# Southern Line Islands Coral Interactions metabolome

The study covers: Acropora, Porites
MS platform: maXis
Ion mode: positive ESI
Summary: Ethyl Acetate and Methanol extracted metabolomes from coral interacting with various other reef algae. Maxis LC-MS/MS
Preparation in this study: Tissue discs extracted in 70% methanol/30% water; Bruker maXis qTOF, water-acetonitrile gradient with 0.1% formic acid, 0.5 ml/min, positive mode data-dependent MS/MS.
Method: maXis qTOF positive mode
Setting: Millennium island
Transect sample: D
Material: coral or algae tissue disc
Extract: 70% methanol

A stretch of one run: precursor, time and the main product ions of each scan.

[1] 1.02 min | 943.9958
943.989 100
839.975 8
828.736 3
775.742 25
769.799 19
738.153 27
692.643 23
638.016 9
571.909 23
533.789 30
475.359 8

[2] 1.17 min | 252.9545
236.943 58
234.946 100
230.924 26
218.935 28
217.937 38
216.940 89
204.062 36
200.918 28
198.928 34
196.921 26
183.905 30
178.903 21
173.954 32
166.960 37
158.984 37
157.008 35
150.962 33
138.961 27
123.077 34
110.016 25
95.083 37
84.942 50

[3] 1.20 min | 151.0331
135.051 39
134.939 100
116.930 79
92.905 24
90.974 46
59.949 32

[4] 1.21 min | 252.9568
237.262 7
235.958 34
234.948 100
230.922 25
217.941 24
216.943 31
215.874 22
213.132 22
207.024 26
202.941 18
199.921 31
198.926 34
183.914 28
181.098 34
172.980 48
160.903 19
158.930 22
156.974 12
150.137 17
149.908 22
138.957 29
133.943 34

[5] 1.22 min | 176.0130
158.968 48
157.955 25
156.961 82
150.953 19
141.955 31
140.949 24
139.949 26
138.969 24
138.949 100
134.949 25
130.945 30
122.949 25
121.936 9
120.977 24
120.954 30
118.957 23
116.980 33
107.943 42
97.956 30
62.970 15

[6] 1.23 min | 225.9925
200.941 45
192.995 27
184.965 30
174.982 62
167.959 47
158.987 21
156.974 100
149.132 39
146.914 56
144.918 49
141.993 29
138.963 43
126.967 43
122.971 47
116.974 42
116.933 45
115.926 47
104.969 41
102.078 29
101.951 37
99.963 32
98.967 30

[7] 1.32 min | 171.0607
156.991 29
152.952 41
136.844 27
134.944 100
124.081 50
116.935 41
104.926 32

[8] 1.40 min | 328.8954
283.971 44
276.922 28
276.898 30
274.888 37
253.880 39
241.929 19
232.919 62
230.928 38
224.858 33
223.913 54
216.890 29
212.919 23
193.067 34
178.095 14
178.013 41
172.940 30
165.129 46
161.128 33
136.918 100
135.115 38

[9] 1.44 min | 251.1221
234.949 67
218.220 12
217.925 30
216.937 100
208.916 27
199.916 25
198.947 22
198.927 72
193.931 24
180.919 24
166.957 22
159.032 18
156.979 24
155.047 14
130.929 22
128.905 21
119.085 19

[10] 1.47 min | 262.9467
244.938 41
234.951 91
232.270 48
227.928 50
226.929 100
207.016 53
205.130 49
203.097 53
201.992 62
198.105 50
188.829 44
186.933 61
182.992 43
182.892 42
166.860 40
162.089 67
159.973 44
157.968 52
132.906 44
131.090 58
122.105 46
105.071 42

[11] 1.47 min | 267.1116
265.172 65
249.972 63
249.919 40
248.966 76
242.006 60
240.032 75
234.931 62
224.871 62
221.920 100
218.962 67
212.943 33
206.916 70
200.888 86
198.952 46
194.902 57
185.130 33
185.006 60
180.940 57
180.141 84
164.986 51
136.938 49
120.084 38

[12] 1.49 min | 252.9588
236.936 45
235.955 35
234.949 100
218.879 32
216.933 61
210.920 42
203.943 47
203.083 35
199.913 32
198.931 62
198.873 35
192.879 32
180.922 35
176.963 34
175.982 39
174.980 32
154.023 44
147.914 32
147.022 35
146.911 46
96.869 37
93.066 32

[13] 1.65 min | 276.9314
271.172 59
235.951 29
234.949 30
234.891 55
233.907 53
231.926 42
216.972 46
214.898 35
212.922 52
206.904 52
202.108 26
198.932 33
194.890 47
165.940 57
155.914 55
136.963 56
134.938 53
133.908 43
124.992 100
118.107 39
113.967 32
106.983 38

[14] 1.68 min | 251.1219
234.980 33
234.944 100
230.921 27
218.952 27
217.943 35
216.941 40
208.918 48
199.927 15
198.926 78
196.930 15
191.945 44
182.932 22
159.965 44
155.089 39
142.986 27
136.917 34
135.940 36
121.980 43

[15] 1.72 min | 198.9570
193.980 21
176.976 24
174.971 28
166.883 20
158.965 39
157.957 27
156.960 100
152.957 27
150.948 29
149.962 25
140.961 31
138.964 34
138.946 29
134.940 13
131.045 27
122.044 35
120.951 60
116.980 27
106.992 28
96.935 30
96.891 32
77.986 24

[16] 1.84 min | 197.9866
188.831 3
176.973 26
174.972 97
158.959 59
157.957 23
156.961 100
156.094 16
154.987 33
141.958 30
140.961 30
140.914 23
138.958 34
136.921 17
134.943 38
133.954 30
132.876 30
120.958 28
117.943 27
116.932 21
106.994 28
54.920 24

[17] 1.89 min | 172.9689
156.958 100
141.863 23
138.951 55
136.935 43
134.940 52
129.072 53
122.995 70
120.952 75
120.938 45
119.883 41
117.056 25
116.942 33
116.925 38
90.905 33

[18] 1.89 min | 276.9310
264.893 19
252.961 32
238.874 22
234.951 38
216.931 100
198.923 37
183.911 34
182.927 39
163.091 42
158.924 37
134.943 56
116.925 17
115.960 31
115.054 41

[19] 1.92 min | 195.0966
174.967 34
157.018 40
156.957 100
148.006 36
143.988 23
138.951 41
136.972 27
134.936 38
120.953 26
120.936 28
116.929 33

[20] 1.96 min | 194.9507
193.097 100
175.974 48
174.980 39
170.959 13
156.961 36
154.982 44
154.925 32
154.025 9
147.003 38
146.967 15
139.070 28
138.952 35
138.086 64
134.931 53
116.933 40
92.949 45

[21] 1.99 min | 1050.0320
981.112 17
943.984 11
928.601 11
912.580 9
824.724 18
694.000 22
670.333 3
129.053 100

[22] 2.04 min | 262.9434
244.934 36
234.951 34
218.941 40
217.066 24
216.943 61
200.950 31
200.925 39
200.106 13
199.922 36
198.937 100
197.042 39
187.941 36
186.930 35
185.936 44
182.933 40
170.921 34
168.964 44
168.925 34
164.970 45
154.926 27
136.924 34
136.822 41

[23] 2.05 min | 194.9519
193.106 44
174.973 30
165.062 40
164.056 40
158.960 43
157.063 8
156.976 33
156.959 40
155.988 26
153.007 33
148.976 39
142.093 37
138.948 100
134.938 34
134.882 38
105.112 26

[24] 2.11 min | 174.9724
174.974 52
170.964 27
168.972 28
166.957 30
158.962 21
156.958 100
154.940 28
140.116 22
138.957 27
136.940 33
135.973 33
135.917 27
134.940 24
128.934 22
128.019 23
126.998 24
120.952 58
120.923 28
116.970 33
112.990 18
106.991 24
76.926 34

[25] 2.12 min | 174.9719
172.966 39
163.954 61
158.962 43
158.110 40
156.959 89
153.968 40
140.956 64
138.949 100
135.975 52
135.926 35
130.015 47
128.016 43
127.881 49
120.951 47
117.932 49
117.155 27
116.975 97
116.929 32
115.969 59
110.008 66
99.014 65
53.044 57

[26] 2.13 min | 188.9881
168.959 35
144.959 56
141.011 32
140.968 54
138.967 38
134.941 40
131.962 42
128.962 100
124.930 12
124.004 54
122.942 37
118.968 51
116.933 85
114.958 47
108.077 40
104.945 45
101.995 37
100.954 37
87.922 53

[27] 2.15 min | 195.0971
190.902 51
169.070 36
163.957 24
156.973 49
156.956 22
154.982 45
151.092 43
140.962 90
139.004 44
138.955 53
134.942 35
127.003 48
125.043 71
120.984 23
120.949 31
120.071 12
118.959 43
116.931 100
115.007 40

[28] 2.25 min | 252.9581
246.898 20
236.932 25
234.948 74
218.935 24
216.936 39
209.944 26
202.933 19
201.919 29
200.947 27
200.927 26
199.935 19
198.926 100
182.916 25
174.985 20
166.906 17
165.889 17
164.965 32
155.916 25
138.965 27
131.956 24
126.985 25
114.970 22

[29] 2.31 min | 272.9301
267.865 77
254.902 79
252.967 65
239.954 90
226.913 65
224.897 50
217.902 100
216.887 67
198.929 63
195.906 83
184.962 65
165.935 92
157.992 60
154.906 98
134.940 65

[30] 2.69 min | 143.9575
133.975 43
132.965 50
125.953 33
110.045 50
106.961 100
105.950 52
88.952 43
87.932 47

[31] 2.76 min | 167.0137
141.965 38
138.950 48
124.972 37
120.075 35
115.973 100
114.949 56
97.957 43

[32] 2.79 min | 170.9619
170.964 44
163.959 51
156.918 25
155.034 54
152.950 29
136.070 45
134.942 100
124.972 51
116.930 34
115.051 40

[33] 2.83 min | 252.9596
236.949 28
234.983 34
234.944 31
234.940 100
224.975 29
222.964 28
217.939 33
216.930 35
216.893 31
216.837 23
209.921 40
200.944 33
198.923 31
196.935 26
184.966 22
182.921 22
181.930 38
180.932 25
174.985 38
138.964 31
134.933 31
116.925 24

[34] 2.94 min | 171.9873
157.101 27
156.962 100
155.955 19
154.955 34
153.956 16
146.969 62
141.039 23
138.949 79
134.939 94
124.972 56
118.926 31
117.930 57
116.942 36
116.927 34
115.967 43
90.915 34

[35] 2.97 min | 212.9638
202.978 38
191.943 49
186.941 51
182.975 43
181.927 44
174.990 44
174.916 48
156.971 55
148.944 49
147.982 32
147.924 63
138.964 41
136.924 37
133.975 11
126.056 16
124.972 38
122.973 59
120.955 100

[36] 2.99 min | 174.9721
174.970 63
158.965 26
157.967 37
156.971 100
152.942 31
147.041 27
140.949 34
139.947 33
138.949 63
134.076 27
133.975 15
129.999 39
127.937 46
122.949 30
120.953 90
120.936 22
116.974 39
106.963 41
97.002 30
88.952 35
67.086 27
53.007 35

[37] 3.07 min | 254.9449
252.961 41
236.967 41
235.963 23
234.950 100
219.932 43
219.082 18
217.923 26
216.938 43
208.930 33
200.926 30
199.924 36
198.928 59
182.932 49
180.916 29
177.912 37
170.959 27
168.088 26
158.925 40
134.942 38
132.954 36
126.132 24
95.054 50

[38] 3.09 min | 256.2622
253.956 34
237.047 20
235.946 73
234.945 100
231.021 39
218.926 34
217.924 41
216.927 57
214.960 29
202.927 39
200.915 46
199.928 53
198.943 55
198.921 31
178.861 34
177.898 34
176.933 41
168.920 25
156.976 44
146.841 44
140.921 31
121.098 50

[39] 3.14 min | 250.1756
237.093 33
235.954 25
234.949 100
217.004 11
216.933 28
214.065 33
213.221 4
212.870 28
205.081 32
198.925 39
194.904 30
191.937 29
184.981 31
148.942 32
141.018 37
135.046 28
134.942 30
120.953 41
105.069 22
90.900 40

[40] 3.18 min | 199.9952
176.978 29
175.971 24
175.004 33
174.974 48
168.931 21
162.967 19
158.972 25
158.955 26
156.977 64
156.961 100
140.944 23
140.940 24
139.949 48
138.952 28
134.942 33
131.013 37
127.050 18
126.051 30
120.956 40
116.931 16
102.892 33
97.942 35

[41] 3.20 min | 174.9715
174.970 32
158.969 35
156.960 94
148.945 28
140.956 100
139.952 6
138.962 31
138.946 51
133.980 45
126.832 8
124.977 51
120.954 37
115.965 34
106.989 63
94.897 27

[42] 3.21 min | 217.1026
206.867 4
195.942 26
176.928 100
174.977 28
174.896 46
169.974 26
164.934 13
159.957 26
150.958 37
141.020 33
140.959 28
139.040 24
135.919 26
135.023 29
132.906 23
126.967 37
124.113 33
114.985 41
106.061 18
62.916 49

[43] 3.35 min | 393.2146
379.386 39
377.903 42
372.874 26
362.361 47
358.360 50
352.892 28
348.876 62
340.896 27
338.981 54
328.924 54
325.171 41
323.937 50
317.142 51
315.340 20
277.097 52
267.016 63
265.902 31
255.185 32
237.084 47
197.086 34
195.094 53
149.021 100

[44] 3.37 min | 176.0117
170.975 31
157.967 36
157.185 6
157.126 22
156.961 100
156.934 36
152.950 39
138.952 92
134.942 29
133.975 42
133.922 31
129.963 39
120.954 48
118.976 48
116.974 55
116.929 45

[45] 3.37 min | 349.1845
349.181 100
313.357 35
291.924 20
269.869 32
268.870 34
263.884 47
237.228 28
220.877 33
203.091 48
199.081 41
160.979 5
136.924 44

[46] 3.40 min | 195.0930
174.973 61
172.982 29
170.884 24
157.056 9
156.964 100
153.963 22
151.092 23
150.968 14
146.962 20
142.015 29
138.959 17
117.947 19
116.893 14
113.906 22
111.094 26
109.008 3
107.064 15
100.957 25
94.907 25
91.055 27

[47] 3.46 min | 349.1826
349.180 100
328.856 15
325.185 9
310.138 8
297.981 9
297.185 9
291.238 4
290.915 12
276.878 11
257.901 12
246.879 11
237.119 12
233.931 11
231.258 4
218.040 7
210.241 1
207.044 9
205.126 9
185.097 11

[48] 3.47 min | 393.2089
393.212 100
375.878 22
351.215 17
349.189 17
338.860 16
323.228 19
321.363 17
296.883 16
289.881 16
288.845 22
273.873 14
256.879 19
236.832 20
236.214 16
230.870 16
211.090 15
201.122 16
186.835 15
174.083 19
170.923 17
149.020 28
142.989 15

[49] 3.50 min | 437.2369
437.236 100
406.889 30
400.841 25
398.839 30
391.457 40
370.393 29
365.845 36
365.255 32
363.803 27
362.339 28
350.843 40
348.851 32
343.858 36
325.200 29
305.853 37
300.882 37
282.836 28
221.046 30
207.882 35
186.120 32
129.104 41
120.077 27

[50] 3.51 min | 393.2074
393.209 100
391.212 26
390.300 30
359.270 25
346.858 27
336.886 26
317.132 36
298.886 36
294.348 34
283.851 38
277.137 30
276.902 29
273.130 27
216.852 26
205.127 28
163.115 38
151.022 33
142.084 33
140.150 28
134.945 33
99.934 28
67.006 33

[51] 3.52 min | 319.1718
319.169 71
293.191 29
266.916 17
262.915 23
261.896 33
253.098 29
238.988 54
236.912 24
230.940 31
211.100 35
205.138 100
167.027 33
161.097 26
148.108 25
147.016 4
138.042 13
119.111 32
98.045 4

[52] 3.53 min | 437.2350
437.236 100
434.858 27
404.339 36
372.110 28
366.359 47
361.866 42
360.852 21
359.243 22
332.868 39
332.817 41
331.047 35
325.853 22
323.132 29
312.917 39
287.025 28
272.883 30
257.889 26
257.144 34
254.861 41
242.084 41
232.033 25
190.990 38

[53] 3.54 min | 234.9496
234.947 76
217.938 41
216.944 24
216.933 32
216.925 44
215.953 42
212.957 40
201.156 49
200.919 12
199.934 50
194.950 33
194.919 30
183.027 52
179.058 10
176.889 49
173.079 28
170.926 40
168.977 52
164.927 100
136.922 24
109.100 47
100.075 36

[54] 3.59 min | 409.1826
409.184 32
407.187 100
391.149 33
374.849 50
359.243 39
349.179 46
348.163 50
343.256 33
338.911 47
322.899 37
303.140 43
280.877 32
279.149 44
274.885 35
273.070 39
272.879 32
256.959 34
249.139 42
229.153 43
219.026 53
165.016 56
109.102 45

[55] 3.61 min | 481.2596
481.259 100
479.263 32
478.270 30
421.167 34
404.991 30
400.872 35
384.993 48
382.358 40
375.859 30
366.854 26
357.844 25
352.387 36
350.835 25
344.419 50
338.120 24
329.842 51
327.907 24
287.861 22
283.160 25
278.999 31
167.104 46
132.102 21

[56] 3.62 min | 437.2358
437.233 100
408.794 8
397.155 10
386.894 6
382.927 7
378.875 6
374.853 8
373.813 8
368.881 10
355.848 13
343.854 10
342.855 11
313.188 8
303.137 8
294.904 12
291.191 11
263.209 7
243.930 6
238.892 8
193.147 7
160.910 6
123.115 9

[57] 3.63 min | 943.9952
915.084 12
819.589 52
812.539 56
734.567 50
709.767 46
697.687 100
666.131 65
591.291 23
519.326 10
469.825 62
445.225 21
325.239 35
273.110 67
167.094 52
135.051 69

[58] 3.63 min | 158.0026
156.025 33
154.983 31
143.068 32
142.060 34
140.983 20
138.965 32
134.975 39
134.941 53
133.975 100
130.063 26
124.972 39
117.056 30
116.983 24
115.956 21
107.959 26
106.988 32
106.965 30
97.956 12
88.950 31
77.974 18
70.054 29
46.996 25

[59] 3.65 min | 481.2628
481.260 100
465.886 25
464.105 16
436.491 13
406.837 18
390.856 16
376.856 23
356.442 20
355.819 17
347.269 19
337.894 21
334.326 18
319.177 19
307.097 13
284.297 14
282.849 19
266.991 14
232.935 16
224.913 21
198.980 15
197.050 24
178.888 19

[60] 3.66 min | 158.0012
156.077 27
155.993 33
153.951 27
152.972 32
138.954 54
134.940 21
133.975 27
126.130 4
124.971 100
118.939 34
116.968 26
115.963 33
110.050 13
109.996 47
106.988 12
106.963 59
104.998 33
104.941 16
104.025 33
97.953 36

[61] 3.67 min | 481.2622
481.258 100
479.242 13
427.917 19
421.208 18
416.865 14
415.006 22
407.868 26
391.807 16
390.362 13
380.368 17
372.967 16
361.078 15
354.921 17
345.905 21
343.824 23
325.864 15
319.898 17
319.774 18
288.930 28
286.812 17
282.297 13
265.857 26

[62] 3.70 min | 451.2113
451.209 100
396.859 18
393.206 24
391.184 20
390.858 26
377.961 23
370.814 22
359.843 29
332.864 20
322.828 18
312.822 20
310.861 24
306.382 22
305.337 22
296.348 22
295.927 21
288.926 19
279.115 22
267.117 27
233.065 27
178.122 19
173.194 19

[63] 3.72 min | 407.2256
407.227 100
405.220 17
405.172 41
387.849 21
340.948 24
333.241 20
318.952 24
317.195 21
309.931 15
305.842 13
288.896 30
286.175 16
262.856 22
259.066 15
258.938 22
239.092 26
225.904 19
205.130 24
180.919 20
176.907 16
143.115 18
123.112 14
